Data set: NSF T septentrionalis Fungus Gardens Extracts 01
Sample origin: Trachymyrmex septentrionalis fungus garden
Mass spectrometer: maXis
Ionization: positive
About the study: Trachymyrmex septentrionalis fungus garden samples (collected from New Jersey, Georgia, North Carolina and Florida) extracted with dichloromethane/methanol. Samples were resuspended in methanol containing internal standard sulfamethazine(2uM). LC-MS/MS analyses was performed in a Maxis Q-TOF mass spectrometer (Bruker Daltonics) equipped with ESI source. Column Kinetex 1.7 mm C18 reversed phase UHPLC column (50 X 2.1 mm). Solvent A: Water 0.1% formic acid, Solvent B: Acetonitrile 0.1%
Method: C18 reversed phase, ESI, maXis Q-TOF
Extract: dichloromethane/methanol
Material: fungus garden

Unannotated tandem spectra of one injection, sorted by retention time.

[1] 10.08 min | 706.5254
STRONG (> 50 %): 594.3985,706.5257. MEDIUM (15–50 %): 482.2717,563.4996,595.4062. WEAK (≤ 15 %): 181.1577,223.1037,234.1597,283.2852,324.1456,352.1447,370.1433,400.2512,418.2659,424.3647,428.2399,438.2820,548.4004,550.3944,564.5062,596.4125,703.4735.

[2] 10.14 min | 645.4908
STRONG (> 50 %): 177.0883,309.2011. MEDIUM (15–50 %): 190.1198,193.1171,245.1164,265.1745,286.1424,304.1523,337.2325,360.2216,378.2226,406.2236,469.3499. WEAK (≤ 15 %): 175.0190,178.0964,194.1230,217.1241,263.1331,322.1644,397.2875,434.3048,643.5214.

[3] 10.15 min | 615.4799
STRONG (> 50 %): 177.0880,193.1194,337.2309. MEDIUM (15–50 %): 309.2039,469.3499. WEAK (≤ 15 %): 191.1303,195.0694,223.0598,237.1446,241.0764,310.2018,312.3101,325.2377,338.2395,353.2649,354.2635,355.2522,362.3459,377.3154,544.4841,552.4836,612.5640.

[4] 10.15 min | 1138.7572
STRONG (> 50 %): 675.3457,729.2910,731.4154,785.3539. MEDIUM (15–50 %): 563.2300,564.2338,619.2900,676.3491,730.2933,732.4167,786.3669,787.4740,841.4145,843.5419,897.4960. WEAK (≤ 15 %): 191.1295,731.3125,733.4061,788.4719,842.4137,844.5248,898.4673.

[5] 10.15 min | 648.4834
STRONG (> 50 %): 286.1455,378.2287. MEDIUM (15–50 %): 190.1228,258.1517,265.1807,287.1429,304.1558,322.1638,350.1562,360.2177,379.2237,406.2205,407.2287,434.2910,509.4557,510.4557,646.2592. WEAK (≤ 15 %): 193.1210,245.1153,305.1566,332.1465,332.2188.

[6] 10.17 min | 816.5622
STRONG (> 50 %): 816.5614. MEDIUM (15–50 %): 814.5393. WEAK (≤ 15 %): 217.0819,265.1047,281.1037,283.1167,293.1606,318.1654,323.1149,325.1251,344.1531,362.1639,380.1801,381.1774,538.2518,752.5696,754.5138,756.5369,757.5438,758.5269,814.4224,815.0425.

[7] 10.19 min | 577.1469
STRONG (> 50 %): 410.1611. MEDIUM (15–50 %): 187.1106,243.1735,354.0971,411.1644. WEAK (≤ 15 %): 188.1138,201.1617,215.1794,229.1613,244.1800,261.1281,355.0988,382.1679,383.1664,412.1595,577.1494.

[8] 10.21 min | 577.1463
STRONG (> 50 %): 410.1605. MEDIUM (15–50 %): 187.1113,243.1736,354.0984,411.1626. WEAK (≤ 15 %): 201.1593,215.1794,229.1570,261.1284,262.1334,326.1022,355.1015,382.1605,412.1572,577.1450.

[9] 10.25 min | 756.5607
STRONG (> 50 %): 184.0738. MEDIUM (15–50 %): 204.0870,615.5323. WEAK (≤ 15 %): 184.1124,186.0756,187.0840,225.0802,253.0898,275.0555,278.1137,293.0574,295.0787,311.0784,313.0847,322.1327,365.2226,394.4039,395.3647,417.2493,433.3169,617.5525,711.9477.

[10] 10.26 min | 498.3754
STRONG (> 50 %): 207.1147. MEDIUM (15–50 %): 208.1176,498.3714. WEAK (≤ 15 %): 163.0625,203.1757,223.1158,224.1143,239.0873,241.1075,285.2554,330.2424,363.1744,380.3421,398.3069,399.3642,413.4209,447.4137,458.3952,482.4303,495.2922,495.4675,496.4300.

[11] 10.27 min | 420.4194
STRONG (> 50 %): 420.4167. MEDIUM (15–50 %): 338.3445,418.3578. WEAK (≤ 15 %): 168.9957,191.1808,193.1562,212.2082,240.2360,241.2376,242.9663,256.2515,268.2615,310.2515,311.2518,320.3348,322.3168,332.2091,336.2030,350.2877,377.2562,393.1862,418.7566.

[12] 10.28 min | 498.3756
STRONG (> 50 %): 207.1171. WEAK (≤ 15 %): 178.0784,179.0776,194.0752,208.1234,231.1682,241.1062,242.1590,248.1671,255.0869,263.1383,295.1167,345.3499,385.8085,387.3933,413.4065,477.5276,478.5404,482.4220,496.4453,496.4854,498.3752.

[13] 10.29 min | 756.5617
STRONG (> 50 %): 184.0729,186.0757,204.0856. WEAK (≤ 15 %): 193.1780,194.0472,213.0719,231.1370,242.0998,264.9168,293.0630,295.2325,297.1317,336.2634,350.2358,486.1405,523.4611,535.4708,564.5165,603.5209,615.5347,618.5621,752.5751.

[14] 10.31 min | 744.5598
STRONG (> 50 %): 186.0755,204.0864. WEAK (≤ 15 %): 187.0763,205.0901,299.2576,308.1461,523.4791,605.5437,742.5223.

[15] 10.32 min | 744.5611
STRONG (> 50 %): 204.0863. MEDIUM (15–50 %): 186.0759. WEAK (≤ 15 %): 187.0788,205.0893,523.4686.

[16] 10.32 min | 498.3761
STRONG (> 50 %): 207.1166. MEDIUM (15–50 %): 208.1226. WEAK (≤ 15 %): 179.0828,207.1920,209.1277,223.1138,239.0954,241.1032.

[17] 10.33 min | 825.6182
STRONG (> 50 %): 334.1653,352.1746. MEDIUM (15–50 %): 306.1692,335.1691. WEAK (≤ 15 %): 260.1614,270.1429,288.1594,307.1770,316.1529,332.1469,350.1586,353.1784,354.1834,464.2989,766.5427,767.5479.

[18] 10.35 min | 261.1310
STRONG (> 50 %): 261.1288. MEDIUM (15–50 %): 215.1551,240.8667. WEAK (≤ 15 %): 186.0504,201.9891,231.9952.

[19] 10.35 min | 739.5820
STRONG (> 50 %): 308.1492. MEDIUM (15–50 %): 244.1340,290.1357,309.1553. WEAK (≤ 15 %): 186.0749,204.0867,205.0888,234.1490,251.0930,262.1425,272.1260,280.1497,288.1237,289.1241,306.1347,599.4934,739.5714.

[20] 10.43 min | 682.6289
STRONG (> 50 %): 262.2522,280.2651,523.4725,545.4500,664.6225. MEDIUM (15–50 %): 209.1844,237.2252,245.2231,281.2762,282.2796,298.2721,384.3829,419.2103,509.4563,563.4559,643.4409,646.6057,647.6201,665.6302,680.5181. WEAK (≤ 15 %): 298.1464,300.2956.

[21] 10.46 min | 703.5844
STRONG (> 50 %): 703.5828. MEDIUM (15–50 %): 563.5073. WEAK (≤ 15 %): 203.1774,270.0151,282.2802,283.2859,300.2939,318.2792,343.2029,355.0736,356.0649,356.0944,358.0677,366.3731,468.3643,564.5034,589.5370,603.5384,664.6117,688.5114,701.5670,701.6188.

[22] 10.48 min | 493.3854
STRONG (> 50 %): 381.2610,493.3865. MEDIUM (15–50 %): 269.1377,382.2650. WEAK (≤ 15 %): 223.1375,383.2731,491.4411.

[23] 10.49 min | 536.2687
STRONG (> 50 %): 295.2084. MEDIUM (15–50 %): 296.2138,369.2849. WEAK (≤ 15 %): 181.1053,183.1182,207.1198,221.1411,225.1310,239.1480,261.2220,277.2003,279.1901,282.2787,297.2035,313.2179,314.2256,370.2865.

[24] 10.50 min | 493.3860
STRONG (> 50 %): 381.2599,493.3845. WEAK (≤ 15 %): 205.1978,223.1281,259.2351,269.0821,269.1333,270.1457,271.1381,285.0231,308.1211,309.2822,335.2076,348.1609,363.1703,371.1252,378.3837,382.2643,383.2684,413.0226,490.4437,491.4233.

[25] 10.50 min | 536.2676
STRONG (> 50 %): 295.2087. MEDIUM (15–50 %): 296.2104,369.2805. WEAK (≤ 15 %): 181.1051,197.1374,198.1402,211.1150,211.1542,220.1265,261.2198,267.2168,277.1991,282.2797,285.1861,297.2079,313.2223,314.2221,370.2832,371.2785,490.4409.

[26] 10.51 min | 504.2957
STRONG (> 50 %): 167.9904. MEDIUM (15–50 %): 245.2233,263.2346. WEAK (≤ 15 %): 168.0801,169.9918,173.1319,175.1481,180.0002,199.1452,211.0616,217.1900,246.2258,284.2960,308.3132,363.7844,412.3672,414.3637,449.4087,472.4173,489.4225,501.3734,501.5081.

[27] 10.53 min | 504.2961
STRONG (> 50 %): 167.9947. MEDIUM (15–50 %): 245.2258. WEAK (≤ 15 %): 168.0245,168.9983,169.9573,169.9849,170.9995,179.1387,181.1588,197.1374,205.0121,206.1538,221.2268,251.1594,253.2511,284.2947,353.3689,407.3420,470.4287,484.4463,502.4537,504.2977.

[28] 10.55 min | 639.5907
STRONG (> 50 %): 327.0764,453.2193,579.3557. MEDIUM (15–50 %): 264.1260,454.2184,580.3563. WEAK (≤ 15 %): 191.1782,192.1366,198.1833,201.1814,207.0653,235.0937,236.1013,265.1965,281.1836,296.1851,311.1382,350.3910,357.1924,384.3508,431.3314,581.3682.

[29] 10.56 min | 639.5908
STRONG (> 50 %): 453.2222,579.3582,580.3596. MEDIUM (15–50 %): 201.1850,209.1874,227.2005,264.1221,327.0828,350.2505,454.2264,456.2416,472.4074,636.4890,637.4272,637.4891. WEAK (≤ 15 %): 191.1743,192.0733,195.0643,218.1149,223.0658,245.1875,465.3261.

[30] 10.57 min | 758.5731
STRONG (> 50 %): 184.0721,186.0750,204.0853. MEDIUM (15–50 %): 756.5359. WEAK (≤ 15 %): 185.0756,249.0743,271.9821,290.1384,311.0724,325.2873,397.2665,413.3400,423.3613,424.3640,446.1496,496.3312,523.4700,615.5471,617.5517,695.5586,702.5419,754.6896.

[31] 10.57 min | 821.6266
STRONG (> 50 %): 345.2160. MEDIUM (15–50 %): 305.1448,346.2247,389.2058,390.2178,435.2861,547.4085,565.4187,649.4775,761.6083. WEAK (≤ 15 %): 277.1519,303.2081,306.1630,317.1825,323.1653,407.2176,418.2701,477.2981,549.4233,631.5717,818.6689,819.5113.

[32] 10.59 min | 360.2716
STRONG (> 50 %): 360.2730. WEAK (≤ 15 %): 219.0249,259.2174,268.3014,305.0592.

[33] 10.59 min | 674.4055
STRONG (> 50 %): 167.9902,535.4789. MEDIUM (15–50 %): 169.9838,185.1344,233.1877,245.1827,276.0542,276.1197,299.2604,301.2142,343.3004,344.1115,412.1818,459.2303,557.2780,575.4944,576.5294,592.3712,671.5178,672.5407. WEAK (≤ 15 %): 187.1420,207.1720.

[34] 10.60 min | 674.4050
STRONG (> 50 %): 167.9928. MEDIUM (15–50 %): 674.4076. WEAK (≤ 15 %): 168.0587,168.9933,177.0887,187.1456,193.1148,203.1823,211.1507,214.1648,285.1806,299.2574,344.1449,345.1404,372.3220,405.3669,412.2399,535.4733,575.4960,577.5162,630.3802,656.3918.

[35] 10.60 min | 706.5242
STRONG (> 50 %): 265.1780,337.2357,706.5236. MEDIUM (15–50 %): 177.0876,193.1188,280.1525,550.4040,563.5017,594.3980,704.6234. WEAK (≤ 15 %): 178.0888,266.1758,425.3156,425.3354,426.3269,438.2830,448.3415,548.3884,551.4144,591.5386,595.3983,703.5900.

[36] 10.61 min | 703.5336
STRONG (> 50 %): 177.0903,265.1775,337.2346. MEDIUM (15–50 %): 193.1223,266.1789,338.2372,497.3761,550.4128,594.4115,700.6784. WEAK (≤ 15 %): 223.0631,285.0078,303.0179,308.2849,353.2641,356.0688,425.3337,551.4163,684.6376,700.5446,701.5342,701.5765.

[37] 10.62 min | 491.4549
STRONG (> 50 %): 284.2934,366.3736. MEDIUM (15–50 %): 285.2979. WEAK (≤ 15 %): 207.0058,222.1503,266.2787,294.3214,307.1026,327.2612,363.7762,367.3735,429.4327,456.4131,456.5286,488.4517,489.3024.

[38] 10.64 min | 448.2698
STRONG (> 50 %): 167.9967,448.2703. MEDIUM (15–50 %): 168.9970,445.4616. WEAK (≤ 15 %): 282.2941,363.2497,367.2439,373.1969,393.3512,405.3823,428.4212,429.3881,429.4277,430.2528,442.2658,445.2791,445.3325,446.2912,446.3407,446.3786,446.4359.

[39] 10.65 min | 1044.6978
STRONG (> 50 %): 1044.6953. WEAK (≤ 15 %): 305.2669,370.2055,393.1618,395.1660,396.1745,404.1973,432.1991,433.2040,434.2111,435.2073,451.2114,452.2136,488.2575,506.2716,507.2678,508.3058,522.3853,563.3334,982.6430,984.6804,1042.6776.

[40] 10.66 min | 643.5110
STRONG (> 50 %): 177.0888,193.1198,337.2346. MEDIUM (15–50 %): 338.2389,497.3817. WEAK (≤ 15 %): 178.0881,179.0986,194.1230,209.1484,247.2097,249.1439,265.1766,353.2678,354.2669,359.3083,498.3847,515.3824,641.5380.

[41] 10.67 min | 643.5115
STRONG (> 50 %): 177.0891,193.1190,337.2339,497.3786. WEAK (≤ 15 %): 178.0940,191.1045,194.1214,233.1538,265.1813,338.2356,353.2659,355.2475,362.3414,498.3809,515.3931.

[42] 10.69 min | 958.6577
STRONG (> 50 %): 958.6567. WEAK (≤ 15 %): 342.1678,351.1453,388.1689,388.1977,389.1763,405.1754,406.1860,407.1885,436.2928,462.2455,463.2457,479.2614,880.6495,896.6099,897.6187,898.6240,899.6475,954.6545,955.6698,956.5087,956.6409.

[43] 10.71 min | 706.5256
STRONG (> 50 %): 706.5218. MEDIUM (15–50 %): 594.3953. WEAK (≤ 15 %): 265.1841,287.2837,300.0597,310.1478,313.2703,352.1436,362.1969,401.2049,428.2640,448.2316,464.2656,466.2172,482.2751,520.3299,538.3355,548.3853,563.5043,591.5332,595.4012,704.5389.

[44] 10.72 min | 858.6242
STRONG (> 50 %): 311.1135. MEDIUM (15–50 %): 293.1049,309.1013. WEAK (≤ 15 %): 177.0981,232.0474,247.0959,249.1105,263.0887,291.0804,292.0915,293.1725,294.1017,303.1182,312.1114,353.1340,367.1775,368.1808,497.3110,523.4675,676.6736,803.5601,856.6061.

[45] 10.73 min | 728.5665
STRONG (> 50 %): 188.0917,561.2903. MEDIUM (15–50 %): 205.1230,360.3223,563.2979,569.3085. WEAK (≤ 15 %): 165.0905,247.2955,262.2629,332.1852,339.1249,340.2622,395.3151,425.3269,446.2466,564.2914,573.4092,591.5468,691.6364,709.6680,725.5682,726.6332.

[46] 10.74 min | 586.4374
STRONG (> 50 %): 474.3122. MEDIUM (15–50 %): 418.2462,475.3169,530.3708. WEAK (≤ 15 %): 362.1885,419.2614,476.3156,531.3755.

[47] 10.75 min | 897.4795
STRONG (> 50 %): 563.2245,564.2339,619.2891. MEDIUM (15–50 %): 415.1731,620.3112,675.3483,676.3618. WEAK (≤ 15 %): 189.1015,205.1171,219.1705,251.2329,353.1936,360.2615,423.2396,471.2233,509.2973,621.3016,711.2980,731.3931,731.4378,767.3457,880.4556.

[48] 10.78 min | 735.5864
STRONG (> 50 %): 391.2612. MEDIUM (15–50 %): 233.1270,279.1343,308.3038,392.2577,397.4252,409.2668,521.3946,522.3991,651.5316,653.5379. WEAK (≤ 15 %): 205.1214,280.1375,396.4234,411.3544,493.3971,652.5498,732.4100,732.5402,732.6176,733.4235,733.5540.

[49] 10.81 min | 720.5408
STRONG (> 50 %): 720.5482. MEDIUM (15–50 %): 452.3126,564.4247,608.4218. WEAK (≤ 15 %): 246.1211,265.2752,296.1331,353.2821,389.3443,399.2270,423.3598,453.2914,482.3215,548.3969,565.4269,577.5123,579.5448,602.5533,609.4075,610.4150,717.4467,717.5357.

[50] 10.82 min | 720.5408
STRONG (> 50 %): 720.5372. MEDIUM (15–50 %): 452.2980,608.4152. WEAK (≤ 15 %): 234.1486,263.2651,392.2864,410.2895,423.3631,496.2843,497.3250,502.4102,548.3921,550.4206,564.4281,565.4236,577.5227,578.5273,603.5283,604.5314,609.4139,718.4308,718.5684.

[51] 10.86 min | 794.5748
STRONG (> 50 %): 794.5746. WEAK (≤ 15 %): 195.0019,265.2467,309.2761,339.2853,524.3181,524.4078,525.3237,552.3497,553.3549,603.5309,604.5408,732.5510,790.5901,791.5576,791.5986,792.5704,792.6232.

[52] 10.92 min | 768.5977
STRONG (> 50 %): 204.0871,424.2689,480.3334. MEDIUM (15–50 %): 186.0725,195.0010,266.1408,283.0859,285.0970,350.1920,368.2041,396.2715,409.3886,425.2704,442.2776,481.3359,526.4095,554.4079,577.5142. WEAK (≤ 15 %): 175.1559,351.2045,578.5468,708.4659.

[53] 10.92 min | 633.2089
STRONG (> 50 %): 354.0961,396.1432,410.1632,466.2234. MEDIUM (15–50 %): 187.1098,340.0870,410.2772,467.2236,631.4871. WEAK (≤ 15 %): 188.0652,203.1059,229.1804,239.0712,305.0168,342.0841,356.0947,401.1480,410.2361,630.5837,631.5505,631.5848,633.2045.

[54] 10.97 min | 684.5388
STRONG (> 50 %): 221.0455,239.0552,241.0703,523.4758. MEDIUM (15–50 %): 195.0588,197.0797,223.0606,297.1324,524.4821,545.4502,565.3363,591.3588,643.4277,669.4012. WEAK (≤ 15 %): 193.0471,222.0493,257.0647,401.2032,465.2193,557.2927,644.4319,670.4106.

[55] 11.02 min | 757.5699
STRONG (> 50 %): 757.5697. WEAK (≤ 15 %): 184.0747,185.0786,247.1957,257.2318,265.2545,316.1239,393.3446,397.3758,431.2552,432.2476,453.1415,515.3806,533.3097,544.3694,576.5070,603.5408,604.5392,645.4366,646.4562,753.4958,755.6816.

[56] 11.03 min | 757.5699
STRONG (> 50 %): 757.5691. WEAK (≤ 15 %): 184.0712,187.0956,195.0096,219.0977,219.1782,241.2401,287.1797,371.2477,421.3245,491.5310,501.4176,513.3969,515.3052,515.3787,561.3942,615.5414,645.4473,700.5479,736.4877,754.5107,755.4471.

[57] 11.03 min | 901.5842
STRONG (> 50 %): 591.2598. MEDIUM (15–50 %): 592.2656,623.2880,901.5883. WEAK (≤ 15 %): 309.0990,309.2807,339.1107,531.2400,559.2317,560.2444,563.2650,593.2684,622.2836,624.2906,625.2834,869.5569,870.5530,871.5657,899.6696.

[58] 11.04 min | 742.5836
STRONG (> 50 %): 739.4943,740.4989. MEDIUM (15–50 %): 170.0804,188.0935,188.1098,195.0094,202.1015,228.1460,411.3661,479.2429,605.5948,659.5176,683.4112,740.5853,742.5845. WEAK (≤ 15 %): 191.0705,305.1538,310.3176,353.2689,575.3759,599.4967,684.4337.

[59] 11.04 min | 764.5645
STRONG (> 50 %): 764.5671. WEAK (≤ 15 %): 186.1104,244.1316,266.0603,336.1513,337.1417,365.1978,368.2094,371.2420,397.3975,424.2712,480.3301,487.4357,508.3253,509.3279,522.3397,577.5165,591.5376,708.4459,760.6163,761.5831,762.5609.

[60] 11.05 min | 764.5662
STRONG (> 50 %): 764.5637. WEAK (≤ 15 %): 216.0524,244.1328,245.2211,246.1427,276.1264,290.1375,291.1433,294.1404,318.1333,442.2767,480.3233,487.2018,508.3299,522.3452,577.5152,589.5390,636.3255,705.4050,733.5761,761.5886,762.6298.

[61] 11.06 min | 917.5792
STRONG (> 50 %): 639.2780,917.5795. MEDIUM (15–50 %): 579.2610,580.2625,640.2820,915.6635. WEAK (≤ 15 %): 417.2092,485.2023,521.2640,552.2734,565.2563,607.2584,621.2728,622.2814,641.3113,641.8647,799.5384,858.5978,885.5472,894.0906,913.6757,914.6828.

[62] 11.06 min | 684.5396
STRONG (> 50 %): 239.0544. MEDIUM (15–50 %): 195.0671,221.0462,241.0718,523.4686,545.4515,643.4421. WEAK (≤ 15 %): 179.0314,193.0494,197.0781,211.0602,213.0807,222.0498,223.0545,239.1620,240.0592,257.0654,295.1134,314.1337,524.4763,546.4626,579.3831.

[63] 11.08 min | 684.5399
STRONG (> 50 %): 239.0566,523.4685. MEDIUM (15–50 %): 195.0652,221.0433,240.0601,241.0675,401.2199,545.4618,579.3552,605.3711,643.4240. WEAK (≤ 15 %): 177.0548,292.1184,317.2061,327.0788,394.3185,453.2144,479.2354,564.5092,644.4366,681.6102,682.4422.
